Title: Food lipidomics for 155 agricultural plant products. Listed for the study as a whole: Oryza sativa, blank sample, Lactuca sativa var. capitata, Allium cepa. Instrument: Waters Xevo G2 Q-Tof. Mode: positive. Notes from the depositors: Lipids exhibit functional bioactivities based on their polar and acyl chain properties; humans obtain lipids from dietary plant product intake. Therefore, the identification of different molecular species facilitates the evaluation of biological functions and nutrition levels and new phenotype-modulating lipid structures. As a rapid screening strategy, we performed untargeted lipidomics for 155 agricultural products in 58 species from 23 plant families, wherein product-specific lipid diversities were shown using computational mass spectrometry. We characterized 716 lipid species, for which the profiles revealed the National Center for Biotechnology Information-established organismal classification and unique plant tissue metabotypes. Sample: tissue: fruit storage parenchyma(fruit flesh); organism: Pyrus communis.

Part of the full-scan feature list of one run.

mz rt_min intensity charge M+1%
915.814 8.87 3.4e2 1 69
896.770 8.87 3.1e2 - -
853.788 8.87 3.0e2 - -
1218.411 8.88 4.1e2 - -
865.799 8.88 4.1e2 - -
338.346 8.88 3.3e2 - -
993.926 8.88 2.4e2 - -
824.763 8.88 4.4e2 - -
1217.393 8.88 4.2e2 - -
1216.387 8.88 3.0e2 - -
114.090 8.88 2.7e2 - -
892.843 8.89 7.6e2 - -
946.851 8.89 5.7e2 - -
992.887 8.89 5.5e2 1 98
427.374 8.89 4.3e2 - -
897.720 8.89 3.9e2 - -
964.856 8.89 3.2e2 - -
920.837 8.90 5.4e2 - -
170.119 8.90 5.1e2 - -
158.150 8.90 3.8e2 - -
1218.377 8.90 3.5e2 - -
866.804 8.90 3.5e2 - -
890.823 8.90 3.3e2 - -
338.335 8.90 3.3e2 - -
897.762 8.90 2.7e2 - -
714.504 8.90 5.5e2 - -
838.775 8.90 4.6e2 - -
1006.899 8.90 3.5e2 - -
118.090 8.90 2.4e2 - -
128.107 8.91 7.7e2 - -
914.811 8.91 6.8e2 - -
879.801 8.91 5.9e2 - -
992.892 8.91 4.6e2 - -
994.882 8.91 4.0e2 - -
125.105 8.91 3.1e2 - -
915.794 8.91 3.0e2 1 87
899.735 8.91 2.9e2 - -
693.472 8.91 2.5e2 - -
880.835 8.91 5.4e2 - -
881.783 8.91 4.7e2 - -
836.775 8.92 2.7e2 - -
710.465 8.92 3.0e2 - -
914.825 8.93 4.9e2 - -
932.852 8.93 4.4e2 - -
1032.911 8.93 3.7e2 - -
992.860 8.93 3.6e2 - -
195.120 8.93 2.3e2 - -
279.095 8.93 2.3e2 - -
890.834 8.93 4.6e2 - -
199.175 8.93 2.7e2 - -
907.765 8.94 6.5e2 - -
1020.897 8.94 2.4e2 - -
188.959 8.94 8.4e2 - -
916.848 8.94 3.6e2 - -
923.718 8.94 3.4e2 - -
973.848 8.94 3.1e2 - -
839.779 8.94 6.5e2 - -
840.796 8.94 3.8e2 - -
207.158 8.94 3.4e2 - -
710.481 8.94 3.2e2 - -
128.107 8.95 5.7e2 - -
167.035 8.95 4.2e2 - -
279.161 8.95 3.8e2 - -
824.771 8.95 6.2e2 - -
924.744 8.95 5.9e2 - -
907.790 8.95 5.8e2 - -
688.494 8.95 4.5e2 - -
1019.896 8.95 2.8e2 - -
149.025 8.96 6.2e2 - -
1019.925 8.96 2.6e2 - -
919.830 8.96 3.3e2 - -
125.112 8.96 2.6e2 - -
932.839 8.98 4.4e2 - -
1018.876 8.98 2.9e2 - -
137.106 8.98 2.9e2 - -
906.855 8.98 2.6e2 - -
1033.916 8.98 2.4e2 - -
1018.894 8.98 5.6e2 1 92
338.343 8.98 4.2e2 - -
450.354 8.98 2.4e2 - -
972.866 8.98 5.5e2 - -
1018.921 8.98 4.7e2 - -
301.219 8.98 3.7e2 - -
155.120 8.98 3.7e2 - -
908.757 8.99 6.4e2 - -
923.744 8.99 4.8e2 - -
946.860 8.99 4.3e2 - -
909.792 8.99 3.1e2 - -
838.788 9.00 7.3e2 - -
907.757 9.00 5.2e2 - -
206.157 9.00 4.4e2 - -
151.122 9.00 4.2e2 - -
777.755 9.00 3.4e2 - -
970.876 9.01 3.7e2 - -
905.842 9.01 5.3e2 1 30
974.821 9.01 4.3e2 - -
923.768 9.01 3.0e2 - -
810.752 9.01 2.4e2 - -
973.863 9.02 4.7e2 - -
392.280 9.02 4.3e2 - -
917.813 9.02 3.0e2 - -
931.874 9.03 7.1e2 - -
839.781 9.03 3.5e2 - -
149.930 9.03 7.5e2 - -
171.151 9.03 5.6e2 - -
710.450 9.03 3.1e2 - -
956.863 9.03 2.8e2 - -
710.485 9.03 3.4e2 - -
151.126 9.03 3.3e2 - -
129.103 9.03 3.0e2 - -
924.766 9.03 2.8e2 - -
930.855 9.04 8.1e2 1 59
142.121 9.04 5.4e2 - -
1367.238 9.04 4.2e2 - -
301.217 9.04 3.8e2 - -
852.812 9.04 2.5e2 - -
734.685 9.05 6.3e2 - -
864.786 9.05 5.7e2 - -
839.808 9.05 4.7e2 - -
1018.881 9.05 4.3e2 - -
822.753 9.05 2.4e2 - -
824.778 9.05 2.3e2 - -
735.675 9.05 7.1e2 - -
865.810 9.05 2.8e2 - -
970.859 9.06 6.1e2 - -
114.091 9.06 4.7e2 - -
170.122 9.06 4.4e2 - -
156.137 9.06 2.9e2 - -
933.798 9.06 2.7e2 - -
712.499 9.06 2.8e2 - -
733.653 9.06 4.3e2 - -
706.678 9.06 2.9e2 - -
397.382 9.06 2.5e2 - -
190.958 9.07 8.0e2 - -
149.021 9.07 5.3e2 - -
427.368 9.07 5.1e2 - -
865.793 9.07 4.7e2 - -
876.791 9.07 3.6e2 1 81
853.795 9.07 3.4e2 - -
720.658 9.07 3.3e2 - -
715.516 9.07 2.5e2 - -
207.166 9.07 2.3e2 - -
427.379 9.07 5.4e2 - -
689.479 9.07 3.8e2 - -
776.737 9.07 2.9e2 - -
139.118 9.08 3.1e2 - -
714.495 9.08 3.6e2 - -
392.286 9.08 3.3e2 - -
748.713 9.08 2.6e2 - -
301.221 9.09 3.6e2 - -
142.123 9.09 3.5e2 - -
111.091 9.10 4.5e2 - -
690.510 9.10 3.2e2 - -
410.381 9.10 2.5e2 - -
183.148 9.11 5.2e2 - -
710.473 9.11 2.7e2 - -
998.885 9.11 2.3e2 - -
125.111 9.11 4.3e2 - -
999.881 9.11 3.6e2 - -
149.027 9.11 8.2e2 - -
734.681 9.11 5.8e2 - -
720.667 9.11 3.7e2 - -
129.098 9.11 2.4e2 - -
890.815 9.12 4.5e2 - -
844.761 9.12 3.8e2 - -
824.784 9.12 3.3e2 - -
155.122 9.12 2.7e2 - -
155.118 9.12 4.0e2 - -
129.106 9.12 3.1e2 - -
957.872 9.12 3.0e2 - -
125.107 9.13 3.8e2 - -
142.127 9.13 3.0e2 - -
890.846 9.13 3.0e2 - -
207.146 9.13 2.9e2 - -
972.864 9.13 6.2e2 - -
169.139 9.13 5.0e2 - -
128.108 9.13 4.4e2 - -
707.651 9.13 4.2e2 - -
933.782 9.13 3.4e2 - -
838.794 9.13 2.8e2 - -
188.956 9.14 6.2e2 - -
748.686 9.14 4.6e2 - -
803.743 9.14 3.4e2 - -
803.781 9.14 5.5e2 - -
137.110 9.14 2.9e2 - -
692.643 9.14 6.5e2 - -
706.663 9.14 6.0e2 - -
710.471 9.14 4.9e2 - -
199.170 9.14 3.2e2 - -
690.519 9.14 3.2e2 - -
338.337 9.14 2.9e2 - -
969.847 9.15 6.0e2 - -
688.481 9.15 4.4e2 - -
714.498 9.15 4.0e2 - -
780.768 9.15 3.3e2 - -
156.138 9.15 2.5e2 - -
183.149 9.16 4.5e2 - -
142.121 9.16 3.7e2 - -
956.853 9.16 3.0e2 - -
158.153 9.16 2.5e2 - -
